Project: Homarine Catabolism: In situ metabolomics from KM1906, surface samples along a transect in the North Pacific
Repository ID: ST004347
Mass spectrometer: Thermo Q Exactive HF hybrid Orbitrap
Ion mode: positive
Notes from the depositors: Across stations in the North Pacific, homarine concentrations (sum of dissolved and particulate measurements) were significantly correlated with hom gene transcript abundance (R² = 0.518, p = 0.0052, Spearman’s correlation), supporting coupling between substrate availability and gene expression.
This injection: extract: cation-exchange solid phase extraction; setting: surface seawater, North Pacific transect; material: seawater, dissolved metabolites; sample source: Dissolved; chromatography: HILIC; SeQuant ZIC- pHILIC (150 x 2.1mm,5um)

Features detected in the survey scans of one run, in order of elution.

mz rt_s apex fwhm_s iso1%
236.985 871 1.7e4 26 -
366.373 871 1.4e4 14 -
89.060 871 1.4e4 6 -
176.961 872 2.4e4 24 -
295.973 872 2.2e4 45 -
357.098 872 1.8e4 12 -
212.212 872 1.7e4 44 -
498.855 873 5.5e4 9 39
300.928 873 3.9e4 27 -
306.852 873 3.1e4 5 -
178.986 873 2.6e4 82 -
319.879 873 2.0e4 8 -
241.059 873 1.6e4 99 -
436.342 873 1.5e4 45 -
419.881 873 1.5e4 8 -
97.051 873 1.4e4 7 -
204.913 874 5.9e4 11 -
420.877 874 5.7e4 10 23
180.894 874 4.0e4 9 -
239.922 874 3.7e4 9 -
139.988 874 3.2e4 68 -
338.885 874 3.0e4 8 -
618.804 874 2.8e4 9 -
576.832 874 2.6e4 10 -
451.927 874 1.8e4 32 -
238.888 874 1.7e4 5 -
342.900 875 3.1e4 9 -
520.837 875 2.4e4 10 -
270.885 875 2.3e4 9 -
156.991 875 2.3e4 101 -
200.968 875 2.0e4 39 -
166.916 875 1.9e4 11 -
360.867 875 1.7e4 8 -
205.947 875 1.7e4 6 -
497.858 875 1.5e4 10 -
136.062 875 1.5e4 30 -
442.860 876 1.9e4 10 -
77.039 876 3.4e4 22 -
175.054 876 1.5e4 33 -
166.050 877 1.6e4 216 -
193.134 877 1.6e4 10 -
186.952 879 3.0e4 67 -
214.984 879 2.4e4 39 -
141.983 880 1.4e4 29 -
604.821 881 1.5e4 20 -
140.959 882 4.2e4 68 -
240.918 882 3.6e4 43 -
356.280 882 1.6e4 18 -
289.248 882 1.5e4 15 -
234.918 883 4.6e4 59 -
313.996 883 3.6e4 33 -
384.403 883 1.7e4 129 -
279.903 883 1.6e4 71 -
460.854 883 1.4e4 19 -
356.880 884 3.4e4 55 -
268.249 884 1.7e4 30 -
230.248 884 1.7e4 28 -
133.134 884 1.6e4 20 -
192.138 884 1.6e4 22 -
218.936 885 5.9e4 66 -
227.263 885 1.8e4 56 -
315.920 885 1.8e4 37 -
353.936 885 1.7e4 40 -
284.294 887 1.9e4 8 -
379.902 887 1.7e4 16 -
169.086 888 1.7e4 7 -
277.098 889 1.4e4 28 -
197.154 890 1.8e4 12 -
660.816 890 1.7e4 17 -
106.972 891 2.0e4 30 -
294.952 892 5.1e4 60 -
105.043 892 4.5e4 27 -
556.842 892 1.6e4 55 -
478.865 893 6.4e4 74 -
89.108 893 5.2e4 192 -
207.018 893 2.3e4 79 -
298.902 893 1.9e4 6 -
471.936 893 1.6e4 11 -
232.114 893 1.5e4 9 -
101.035 893 1.5e4 25 -
230.916 893 1.5e4 18 -
208.934 893 2.4e4 40 -
107.967 893 2.0e4 68 -
97.051 893 2.0e4 16 -
86.097 893 1.8e4 22 -
674.856 893 1.6e4 54 -
130.065 893 1.6e4 56 -
150.091 893 1.4e4 8 -
77.039 894 3.7e4 14 -
335.978 894 2.6e4 27 -
477.869 894 1.8e4 78 -
136.076 894 1.5e4 46 -
135.067 895 1.6e4 10 -
144.081 895 1.6e4 52 -
368.097 895 1.6e4 16 -
358.201 895 1.5e4 47 -
241.003 895 1.4e4 9 -
552.871 896 3.1e4 45 -
107.061 896 1.7e4 11 -
396.395 896 1.5e4 84 -
136.112 896 1.5e4 10 -
378.862 896 1.5e4 29 -
577.871 896 1.4e4 14 -
329.280 896 1.4e4 28 -
499.893 897 1.5e4 14 -
294.972 897 1.4e4 28 -
174.112 899 1.5e4 31 -
164.971 899 1.5e4 32 -
501.888 901 1.6e4 73 -
421.873 901 1.6e4 27 -
124.041 901 1.4e4 10 -
404.859 902 1.8e4 184 -
352.909 903 1.7e4 18 -
108.045 903 1.5e4 9 -
228.105 903 1.5e4 18 -
72.045 903 1.5e4 34 -
447.347 904 1.7e4 19 -
140.143 904 1.5e4 12 -
423.869 904 1.4e4 9 -
212.165 905 1.8e4 78 -
227.260 905 1.7e4 27 -
229.199 906 1.6e4 21 -
182.027 906 1.5e4 24 -
470.938 907 2.8e4 18 -
604.821 907 1.5e4 9 -
451.927 907 1.5e4 23 -
124.041 907 1.5e4 19 -
261.121 908 2.0e4 105 -
275.928 908 1.8e4 54 -
153.127 908 1.7e4 57 -
209.153 908 1.7e4 24 -
169.086 908 1.7e4 15 -
172.097 908 1.6e4 23 -
304.176 908 1.4e4 17 -
66.034 909 1.6e4 24 -
268.893 909 1.6e4 48 -
338.870 910 2.0e4 58 -
216.159 910 1.7e4 69 -
128.082 910 1.5e4 35 -
89.060 911 1.8e4 17 -
147.080 911 1.6e4 8 -
521.876 911 1.4e4 16 -
96.053 912 1.7e4 95 -
60.058 912 5.6e4 119 -
154.086 912 1.6e4 11 -
166.064 912 1.5e4 33 -
364.866 913 1.7e4 32 -
395.920 914 5.5e4 182 -
140.107 914 1.6e4 19 -
504.861 915 2.9e4 123 -
162.907 915 2.6e4 97 -
704.823 915 1.5e4 22 -
230.175 916 1.6e4 25 -
577.871 919 1.5e4 8 -
175.054 920 1.7e4 34 -
591.923 921 2.1e4 91 -
581.842 922 1.6e4 15 -
227.201 922 1.4e4 20 -
423.869 922 1.4e4 16 -
381.880 923 1.9e4 57 -
340.348 923 1.5e4 27 -
460.854 923 1.4e4 25 -
137.057 924 1.7e4 13 -
113.046 924 1.7e4 9 -
82.053 924 1.6e4 10 -
106.065 924 1.4e4 19 -
157.086 924 1.4e4 8 -
354.051 925 1.9e4 31 -
502.881 925 1.9e4 65 -
159.022 925 1.8e4 10 -
97.051 925 1.6e4 15 -
75.094 925 1.5e4 48 -
77.039 926 3.6e4 32 -
475.893 926 3.1e4 173 -
189.113 926 1.7e4 102 -
416.861 927 1.9e4 70 -
100.051 927 1.7e4 26 -
107.061 927 1.5e4 27 -
135.067 928 1.5e4 40 -
197.154 928 1.4e4 10 -
213.077 928 1.5e4 33 -
174.112 929 1.7e4 29 -
150.091 929 1.4e4 43 -
105.070 930 1.8e4 56 -
471.935 930 1.6e4 28 -
70.041 930 1.5e4 10 -
101.035 931 1.8e4 28 -
678.827 931 1.8e4 52 -
383.876 931 1.7e4 77 -
304.899 933 4.7e4 109 -
479.863 933 2.5e4 74 -
229.199 933 1.6e4 20 -
356.280 934 1.6e4 32 -
209.153 934 1.5e4 10 -
597.877 934 1.5e4 6 -
580.862 934 1.4e4 16 -
77.039 935 3.3e4 6 -
462.146 935 1.6e4 4 -
240.884 935 1.6e4 30 -
158.117 936 1.8e4 61 -
147.080 936 1.7e4 23 -
140.107 936 1.7e4 45 -
109.076 939 1.6e4 30 -
499.894 940 1.9e4 141 -
556.842 940 1.7e4 4 -
138.091 940 1.5e4 23 -
88.087 941 1.4e4 26 -
436.342 941 1.4e4 27 -
179.064 942 1.6e4 63 -
212.212 942 1.5e4 54 -
340.348 943 1.7e4 33 -
343.919 943 1.6e4 10 -
172.097 943 1.5e4 17 -
518.901 943 3.6e4 85 -
121.101 943 2.1e4 49 -
227.258 943 1.7e4 37 -
379.902 943 1.5e4 18 -
500.890 944 4.3e4 85 -
99.067 944 2.4e4 32 -
458.913 944 1.7e4 33 -
416.373 944 1.5e4 37 -
583.838 944 1.5e4 8 -
313.983 945 4.5e4 129 -
77.039 945 3.5e4 7 -
362.929 945 3.1e4 25 -
357.973 945 2.4e4 109 -
61.048 945 1.5e4 54 -
213.278 945 1.5e4 29 -
495.935 946 2.4e4 118 -
397.915 947 5.5e4 184 -
124.041 947 1.9e4 21 -
315.301 947 1.5e4 41 -
579.866 947 1.5e4 26 -
416.861 950 1.4e4 22 -
582.839 951 3.2e4 143 -
86.097 952 2.7e4 14 -
107.061 952 1.8e4 18 -
412.890 952 1.7e4 6 -
130.061 952 1.5e4 73 -
85.051 953 4.5e4 9 -
137.057 953 2.3e4 11 -
573.912 953 2.3e4 53 -
656.845 953 2.0e4 140 -
195.122 953 1.9e4 87 -
443.898 953 1.8e4 77 -
70.041 953 1.7e4 19 -
106.065 953 1.6e4 16 -
138.091 953 1.5e4 39 -
600.849 954 3.1e4 105 -
123.055 954 3.0e4 23 -
159.022 954 2.3e4 9 -
97.051 954 1.6e4 24 -
180.102 954 1.5e4 8 -
116.082 954 1.5e4 31 -
272.143 954 1.4e4 41 -
513.946 955 2.6e4 49 -
178.123 955 2.1e4 58 -
660.816 955 2.0e4 26 -
604.821 955 1.9e4 4 -
277.098 955 1.8e4 52 -
82.053 955 1.8e4 56 -
520.355 955 1.7e4 47 -
595.882 955 1.7e4 38 -
360.180 955 1.6e4 27 -
153.127 955 1.5e4 82 -
556.842 955 1.5e4 7 -
111.117 955 1.4e4 33 -
184.889 956 2.3e4 94 -
185.154 956 1.8e4 43 -
227.201 956 1.4e4 29 -
398.913 957 3.2e4 119 -
261.143 957 2.0e4 28 -
151.096 957 1.9e4 106 -
436.342 957 1.7e4 6 -
170.118 957 1.6e4 8 -
77.039 957 4.1e4 24 -
522.872 957 3.3e4 78 -
596.878 957 2.8e4 113 41
476.891 957 2.2e4 33 -
172.097 957 2.0e4 35 -
229.199 957 1.8e4 59 -
125.107 957 1.7e4 42 -
228.105 957 1.6e4 84 -
156.077 957 1.5e4 11 -
213.077 957 1.4e4 26 -
517.904 958 2.1e4 134 -
369.135 958 1.9e4 43 -
462.147 958 1.7e4 56 -
144.081 958 1.7e4 25 -
329.280 958 1.4e4 8 -
230.175 959 1.7e4 106 -
318.939 960 6.6e4 69 -
116.071 960 5.1e4 98 -
392.960 960 4.7e4 146 -
244.933 960 4.4e4 143 -
142.061 960 3.6e4 168 -
393.958 960 2.6e4 64 -
579.867 960 1.7e4 63 -
457.880 961 3.1e4 86 -
324.907 961 1.5e4 13 -
133.097 962 2.7e4 41 -
84.058 962 1.9e4 100 -
458.913 962 1.4e4 10 -
227.255 963 1.6e4 6 -
364.866 963 1.6e4 16 -
422.912 965 2.2e4 12 -
166.064 966 1.7e4 10 -
451.928 966 1.6e4 31 -
216.159 966 1.5e4 45 -
88.087 967 1.7e4 15 -
626.846 967 1.6e4 31 -
245.194 968 1.7e4 17 -
72.045 968 1.5e4 11 -
547.915 969 1.9e4 170 -
303.903 969 1.5e4 8 -
375.938 969 1.5e4 19 -
440.906 970 2.7e4 135 -
577.871 970 2.4e4 14 -
501.889 970 2.0e4 40 -
156.991 970 1.4e4 7 -
366.917 971 1.8e4 56 -
317.942 971 1.8e4 29 -
340.348 972 1.7e4 21 -
211.062 972 1.7e4 11 -
674.855 972 1.6e4 37 -
111.117 972 1.6e4 24 -
320.969 972 1.7e4 29 -
583.838 973 1.7e4 17 -
599.853 973 1.5e4 20 -
578.867 975 3.2e4 123 -
519.901 975 1.4e4 11 -
390.964 976 4.1e4 171 -
93.070 976 1.9e4 77 -
704.823 976 1.6e4 21 -
124.041 976 1.6e4 11 -
209.154 976 1.5e4 65 -
444.895 977 2.7e4 61 -
266.915 977 1.9e4 121 -
109.076 977 1.5e4 32 -
81.070 978 1.5e4 24 -
471.935 979 1.6e4 89 -
123.081 979 1.6e4 34 -
477.869 979 1.4e4 25 -
75.094 980 1.5e4 71 -
240.884 980 1.4e4 41 -
261.143 982 1.5e4 9 -
77.039 983 3.7e4 10 -
435.951 983 2.7e4 97 -
124.041 985 2.2e4 9 -
101.035 985 1.6e4 72 -
129.957 985 1.6e4 8 -
213.278 985 1.4e4 59 -
249.185 986 1.7e4 28 -
379.902 986 1.4e4 8 -
521.876 990 1.7e4 55 -
157.122 990 1.6e4 52 -
111.039 990 1.5e4 9 -
124.042 991 1.6e4 9 -
595.881 991 1.5e4 82 -
503.865 992 1.5e4 40 -
101.108 992 1.5e4 105 -
150.128 992 1.5e4 10 -
484.871 992 1.4e4 29 -
129.091 993 1.8e4 131 -
195.088 993 1.7e4 72 -
195.122 993 1.6e4 35 -
124.097 998 1.5e4 4 -
130.065 999 1.6e4 21 -
468.942 1000 2.0e4 40 -
581.842 1000 1.7e4 32 -
317.942 1000 1.5e4 17 -
232.114 1000 1.5e4 74 -
375.938 1001 1.6e4 23 -
227.201 1001 1.5e4 32 -
197.153 1003 1.6e4 14 -
154.086 1004 1.5e4 6 -
207.018 1005 2.2e4 32 -
124.041 1006 1.8e4 18 -
416.373 1007 1.7e4 38 -
678.827 1007 1.4e4 7 -
96.056 1008 4.9e4 21 -
85.051 1008 4.1e4 17 -
137.057 1008 2.8e4 7 -
502.881 1008 2.3e4 11 -
323.910 1008 2.2e4 61 -
151.097 1008 1.8e4 56 -
97.051 1008 1.8e4 18 -
113.046 1008 1.7e4 22 -
135.067 1008 1.6e4 30 -
86.097 1008 1.6e4 40 -
138.091 1008 1.5e4 57 -
473.897 1009 2.5e4 83 -
109.076 1009 1.8e4 42 -
185.154 1009 1.7e4 81 -
211.062 1011 1.4e4 7 -
153.127 1011 1.4e4 17 -
251.985 1012 2.6e4 269 -
159.022 1012 2.1e4 13 -
233.122 1012 1.5e4 18 -
383.877 1013 1.9e4 99 -
